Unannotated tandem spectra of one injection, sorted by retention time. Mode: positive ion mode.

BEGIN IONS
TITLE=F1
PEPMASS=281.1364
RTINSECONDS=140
123.0427 44
125.0909 40
194.0781 39
210.0734 42
223.0993 54
235.1406 42
247.0683 41
265.1399 67
279.1953 52
281.1340 999
END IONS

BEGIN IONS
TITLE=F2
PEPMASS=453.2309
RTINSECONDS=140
199.1370 48
221.0518 55
239.0735 52
311.1111 50
323.2628 58
435.2216 284
436.2278 52
437.1922 58
438.2104 52
453.2295 999
END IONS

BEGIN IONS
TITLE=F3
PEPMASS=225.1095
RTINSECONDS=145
99.0434 67
105.0333 79
119.0825 102
121.0664 87
123.0785 61
147.1147 61
189.0899 180
207.0941 64
217.0308 73
225.1081 999
END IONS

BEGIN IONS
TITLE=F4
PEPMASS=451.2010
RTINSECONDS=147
149.0599 673
167.0708 795
205.0826 449
207.1059 724
225.0911 500
235.1028 459
250.0787 469
347.1539 999
421.1846 540
449.1819 592
END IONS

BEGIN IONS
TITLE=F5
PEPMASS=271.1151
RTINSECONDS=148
83.0888 173
105.0562 109
116.0294 122
149.0602 141
175.0213 109
188.0503 103
215.0753 119
246.1037 116
265.0376 235
271.1157 999
END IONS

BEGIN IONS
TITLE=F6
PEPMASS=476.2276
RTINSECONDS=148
145.0288 107
177.0540 215
206.0537 52
221.0802 999
222.0830 103
233.0758 59
417.1534 262
418.1637 73
473.1879 59
476.2303 358
END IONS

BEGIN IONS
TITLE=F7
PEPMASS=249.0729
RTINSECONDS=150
121.0225 90
156.0935 96
160.1187 87
161.0962 102
163.0431 117
163.1122 125
177.0925 163
227.0791 90
230.1462 90
249.0738 999
END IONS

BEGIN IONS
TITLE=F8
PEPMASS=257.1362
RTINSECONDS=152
116.0744 161
121.9964 130
158.0588 117
165.0764 124
184.1732 113
190.0720 117
215.0316 124
233.0741 161
238.1488 124
257.1357 999
END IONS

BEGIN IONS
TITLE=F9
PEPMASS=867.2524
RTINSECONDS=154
156.0099 371
181.0439 59
189.0868 52
249.1097 370
250.1174 63
267.1226 109
285.0194 999
286.0188 111
287.0165 426
605.2191 109
END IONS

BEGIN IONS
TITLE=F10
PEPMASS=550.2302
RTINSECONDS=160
124.0374 213
233.0805 180
237.1072 165
268.0837 182
323.1424 201
337.1064 999
338.0971 158
339.0994 137
365.1362 218
550.2330 220
END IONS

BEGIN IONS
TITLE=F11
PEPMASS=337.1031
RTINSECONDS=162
141.0727 14
182.0801 13
187.0762 24
249.0680 14
249.1103 19
305.0978 118
314.1046 47
335.1465 17
335.1800 15
337.1038 999
END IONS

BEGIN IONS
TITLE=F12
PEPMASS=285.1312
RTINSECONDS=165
99.0456 68
109.0653 113
123.0406 106
161.1329 65
229.1227 72
241.0706 65
265.1269 70
279.0385 68
283.1480 142
285.1314 999
END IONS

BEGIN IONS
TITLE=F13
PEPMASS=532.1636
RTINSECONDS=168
185.0947 164
197.0963 667
199.0552 133
211.0736 156
227.0523 161
241.0860 282
267.1540 190
293.0767 120
515.1443 158
532.1624 999
END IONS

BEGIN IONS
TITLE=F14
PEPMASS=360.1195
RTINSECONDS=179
105.0333 159
124.0805 129
137.0593 204
163.0754 999
195.0415 136
205.0481 309
223.0881 150
296.1046 958
342.1147 304
360.1145 566
END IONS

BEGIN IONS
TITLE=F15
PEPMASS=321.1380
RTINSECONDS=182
230.1189 255
243.1068 255
257.1283 520
258.1192 297
303.1017 260
303.1393 640
304.1212 999
305.1144 276
319.1559 312
319.2156 234
END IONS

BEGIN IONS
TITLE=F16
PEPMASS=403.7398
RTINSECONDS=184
89.0587 400
133.0824 500
144.0789 628
163.0778 293
166.0907 664
188.1048 999
210.1128 414
232.1337 485
375.7941 307
395.2301 714
END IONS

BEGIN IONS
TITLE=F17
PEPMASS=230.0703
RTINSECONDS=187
105.0330 497
106.0359 70
149.0601 199
150.0636 184
163.0278 67
179.0031 108
181.0366 65
197.0120 216
215.0236 311
230.0707 999
END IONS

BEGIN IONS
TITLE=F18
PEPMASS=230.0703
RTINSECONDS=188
105.0335 570
106.0370 76
149.0586 195
150.0623 172
163.0278 75
179.0022 151
197.0121 199
215.0228 296
225.0640 94
230.0701 999
END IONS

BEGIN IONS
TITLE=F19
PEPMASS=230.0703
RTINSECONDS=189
105.0338 555
149.0597 191
150.0629 107
163.0308 57
179.0026 89
181.0394 59
197.0119 182
215.0227 301
225.0651 68
230.0706 999
END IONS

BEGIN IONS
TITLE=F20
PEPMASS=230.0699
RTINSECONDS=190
105.0341 666
106.0371 153
149.0592 264
150.0635 277
160.9917 123
163.0274 100
179.0006 85
197.0133 360
215.0217 346
230.0693 999
END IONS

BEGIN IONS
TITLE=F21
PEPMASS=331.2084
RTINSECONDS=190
105.0330 56
149.0599 414
150.0638 50
196.0791 20
230.0697 92
241.0886 23
258.1108 57
273.1186 21
329.1901 63
331.2090 999
END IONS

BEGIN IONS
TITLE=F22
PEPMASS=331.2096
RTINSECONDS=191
105.0339 23
149.0600 581
150.0619 54
230.0710 70
247.0848 24
277.1360 25
301.1217 32
308.6837 19
329.1940 57
331.2086 999
END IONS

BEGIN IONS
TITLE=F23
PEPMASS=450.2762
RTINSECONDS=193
89.0600 999
124.0806 186
133.0854 993
155.0981 271
168.1032 150
177.1108 639
199.1291 223
221.1393 178
243.1565 188
265.1644 203
END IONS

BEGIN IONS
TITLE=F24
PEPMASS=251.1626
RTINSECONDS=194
138.1268 34
139.1193 37
154.1213 29
179.0834 37
190.1589 61
209.0722 37
209.2057 36
235.1302 51
236.1637 39
251.1593 999
END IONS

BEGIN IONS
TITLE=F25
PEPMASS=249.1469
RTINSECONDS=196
105.0385 52
168.0774 60
181.0570 37
186.1130 64
197.0109 46
209.0884 44
215.0230 86
221.0633 42
245.0610 49
249.1463 999
END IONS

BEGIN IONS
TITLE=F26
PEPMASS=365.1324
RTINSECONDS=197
125.0949 29
171.0948 29
221.0684 34
233.1145 30
251.1272 99
265.0989 32
285.0685 38
345.1773 29
363.1740 44
365.1365 999
END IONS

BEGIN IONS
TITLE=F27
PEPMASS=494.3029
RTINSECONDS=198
80.0558 104
89.0599 999
133.0851 806
155.0966 135
177.1115 518
199.1277 198
221.1388 370
233.0796 96
265.1699 119
491.2730 92
END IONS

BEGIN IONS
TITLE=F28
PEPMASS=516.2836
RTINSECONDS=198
89.0590 103
133.0851 92
166.0916 65
177.1101 86
211.1696 75
319.1397 59
505.2933 103
513.2806 115
514.2936 77
516.2861 999
END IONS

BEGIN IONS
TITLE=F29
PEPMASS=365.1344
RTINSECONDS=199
124.0752 25
144.0806 24
197.0117 52
215.0234 35
233.0872 23
251.0703 23
349.2038 23
363.1622 32
363.2109 76
365.1377 999
END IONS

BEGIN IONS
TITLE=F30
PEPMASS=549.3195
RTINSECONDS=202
89.0584 176
133.0850 285
166.0894 143
177.1134 176
210.1152 95
232.1297 73
233.0787 91
337.1054 999
338.1080 217
549.3148 88
END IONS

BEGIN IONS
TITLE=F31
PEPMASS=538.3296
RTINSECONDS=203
87.0450 136
89.0604 493
124.0820 144
133.0854 999
155.1002 130
177.1115 682
199.1276 382
221.1389 373
243.1517 281
337.1076 214
END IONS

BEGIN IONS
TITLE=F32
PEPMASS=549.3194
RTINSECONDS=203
89.0590 226
133.0857 222
166.0894 62
177.1090 78
188.1054 82
210.1159 64
233.0778 152
337.1045 999
338.1087 225
339.1082 78
END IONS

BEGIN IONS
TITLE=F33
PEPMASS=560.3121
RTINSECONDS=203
89.0601 85
177.1160 113
188.1044 88
337.1031 106
549.3235 167
549.8170 154
557.2922 88
557.8216 167
558.3273 124
560.3105 999
END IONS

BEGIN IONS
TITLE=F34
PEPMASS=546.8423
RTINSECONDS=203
89.0604 170
133.0852 125
177.1144 101
221.1396 85
232.1298 60
233.0781 72
337.1054 999
338.1077 88
544.3001 41
545.2861 43
END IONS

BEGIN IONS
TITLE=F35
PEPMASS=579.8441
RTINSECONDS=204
89.0590 999
133.0849 845
177.1119 405
267.1624 368
337.1094 337
366.1432 194
571.3332 442
571.8284 280
577.3727 217
579.8434 697
END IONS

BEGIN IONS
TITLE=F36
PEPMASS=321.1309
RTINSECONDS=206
123.0379 65
153.0540 59
201.0917 48
223.0613 49
234.1196 72
242.1068 49
244.1385 53
269.0943 47
297.1730 46
321.1287 999
END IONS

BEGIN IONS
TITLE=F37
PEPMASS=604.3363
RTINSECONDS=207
89.0608 73
188.1097 76
254.1435 74
289.1022 86
337.1082 184
593.3371 77
593.8491 102
601.8588 283
602.3550 130
604.3378 999
END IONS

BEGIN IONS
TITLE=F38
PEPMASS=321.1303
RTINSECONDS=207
104.0157 102
167.0826 107
177.0559 115
207.1602 110
263.0778 125
284.1264 102
287.1783 102
319.1098 107
319.1459 135
321.1302 999
END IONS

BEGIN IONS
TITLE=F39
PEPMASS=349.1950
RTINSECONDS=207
228.0870 53
229.1338 65
257.1286 271
303.1338 316
304.1313 68
313.1672 99
315.0490 58
347.1793 143
347.2162 58
349.1998 999
END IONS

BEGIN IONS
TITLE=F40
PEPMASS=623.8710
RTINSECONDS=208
89.0590 237
133.0872 279
177.1130 327
299.1414 241
373.1775 999
497.2468 233
589.3008 289
621.3304 450
622.0291 323
623.8713 778
END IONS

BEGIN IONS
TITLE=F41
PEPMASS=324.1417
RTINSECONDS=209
95.0889 462
107.9358 437
147.0809 462
212.0907 574
249.0908 487
287.1609 662
289.1813 512
291.1559 662
322.2101 712
324.1417 999
END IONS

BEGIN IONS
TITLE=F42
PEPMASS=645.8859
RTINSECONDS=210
124.0812 417
133.0889 295
149.0609 699
315.1206 278
335.1823 266
337.1003 999
637.3694 653
643.4142 464
643.9137 476
645.8829 712
END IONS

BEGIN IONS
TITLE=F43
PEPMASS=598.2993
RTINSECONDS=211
184.0737 931
337.1154 115
345.1794 385
346.1838 203
470.2659 430
471.2635 133
595.2825 115
595.3453 999
596.3480 468
598.3032 488
END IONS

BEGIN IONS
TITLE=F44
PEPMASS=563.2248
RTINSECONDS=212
123.0413 30
215.1437 38
249.1088 165
249.1462 100
250.1112 30
335.1858 93
337.1053 999
338.1095 139
351.1733 35
351.2156 31
END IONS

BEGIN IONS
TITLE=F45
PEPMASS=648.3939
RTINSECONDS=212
89.0588 63
133.0857 124
149.0602 62
199.1219 80
221.1392 35
335.1816 44
337.1045 999
337.1944 35
338.1070 161
648.4011 62
END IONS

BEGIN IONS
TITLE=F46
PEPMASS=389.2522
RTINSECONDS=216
121.0642 37
127.1113 57
131.0868 55
215.0690 43
217.0788 90
303.1324 35
369.1318 63
371.1452 37
387.2357 38
389.2512 999
END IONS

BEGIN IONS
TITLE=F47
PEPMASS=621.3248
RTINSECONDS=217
305.0934 291
337.1039 566
373.1742 721
374.1836 364
464.2174 291
465.2230 248
497.2647 222
589.2985 566
590.2979 314
621.3284 999
END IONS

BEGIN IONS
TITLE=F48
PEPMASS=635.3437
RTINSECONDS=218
337.1067 307
357.1472 272
358.1515 400
365.1280 258
387.1917 999
465.2285 220
511.2688 327
512.2819 353
589.2938 379
635.3437 614
END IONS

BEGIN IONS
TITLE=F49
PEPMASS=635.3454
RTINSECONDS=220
321.1683 349
323.1834 264
358.1540 260
387.1909 999
388.1921 313
464.2165 248
465.2203 494
511.2679 302
589.3002 232
635.3420 634
END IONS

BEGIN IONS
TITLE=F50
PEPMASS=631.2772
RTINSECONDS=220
181.0596 144
337.1032 172
358.1550 282
387.1921 999
464.2292 251
465.2267 217
511.2591 285
543.4098 147
589.3045 152
613.2506 175
END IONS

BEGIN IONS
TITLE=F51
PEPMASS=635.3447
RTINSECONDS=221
357.1421 348
358.1533 677
365.1310 434
387.1924 999
388.2045 322
465.2270 270
510.2549 256
511.2578 315
589.2920 273
635.3455 933
END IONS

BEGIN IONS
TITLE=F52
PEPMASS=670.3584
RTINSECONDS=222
224.1243 70
287.1684 65
337.0877 67
344.1842 72
363.1924 90
422.2097 976
423.2112 490
424.2116 75
668.3528 70
670.3575 999
END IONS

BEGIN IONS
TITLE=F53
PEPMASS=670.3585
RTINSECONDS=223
337.1049 161
350.1976 117
422.2062 999
423.2135 593
424.2069 156
443.1613 168
547.2966 114
642.3570 117
668.3815 114
670.3571 882
END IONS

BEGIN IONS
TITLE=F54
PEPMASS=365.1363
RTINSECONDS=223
108.0949 19
199.1416 23
199.2476 20
229.1335 33
257.1284 24
305.1412 20
334.1702 21
363.1831 101
363.2142 125
365.1357 999
END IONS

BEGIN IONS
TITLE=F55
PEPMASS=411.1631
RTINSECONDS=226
99.0439 95
153.0951 119
159.1217 95
207.1400 95
253.1168 100
409.0941 117
409.1732 130
409.2229 236
409.2581 189
411.1651 999
END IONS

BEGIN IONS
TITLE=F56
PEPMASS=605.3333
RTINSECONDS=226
211.1207 97
291.1529 85
293.1793 90
302.1662 93
337.1039 169
357.1798 999
358.1826 175
365.1365 346
561.1605 107
605.3308 602
END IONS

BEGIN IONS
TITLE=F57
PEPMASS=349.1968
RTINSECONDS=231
123.0413 118
131.0845 134
175.0742 220
190.0985 166
191.1023 104
291.1147 94
303.1064 94
329.2151 147
347.2311 112
349.1964 999
END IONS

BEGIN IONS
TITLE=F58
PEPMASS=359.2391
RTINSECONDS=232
105.0334 151
135.0825 77
135.1165 103
163.0746 999
179.0000 95
223.1332 93
232.0966 97
256.1302 85
297.1391 83
341.1837 79
END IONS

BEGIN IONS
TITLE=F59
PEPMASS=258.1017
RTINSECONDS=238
105.0340 196
163.0749 216
164.0787 185
179.0017 171
197.0122 297
197.0818 219
206.0876 161
209.0691 78
215.0231 418
258.1013 999
END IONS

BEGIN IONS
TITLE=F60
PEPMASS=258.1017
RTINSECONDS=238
105.0332 133
117.0912 68
163.0757 192
164.0794 157
179.0021 140
197.0115 226
197.0823 288
206.0892 157
215.0215 281
258.1016 999
END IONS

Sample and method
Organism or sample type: Homo sapiens
MS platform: maXis
Study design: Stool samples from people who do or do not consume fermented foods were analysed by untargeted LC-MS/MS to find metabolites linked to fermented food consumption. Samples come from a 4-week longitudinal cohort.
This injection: material: feces
Project: Danone fermentation study
Keywords: fecal, fermentation, fermented foods
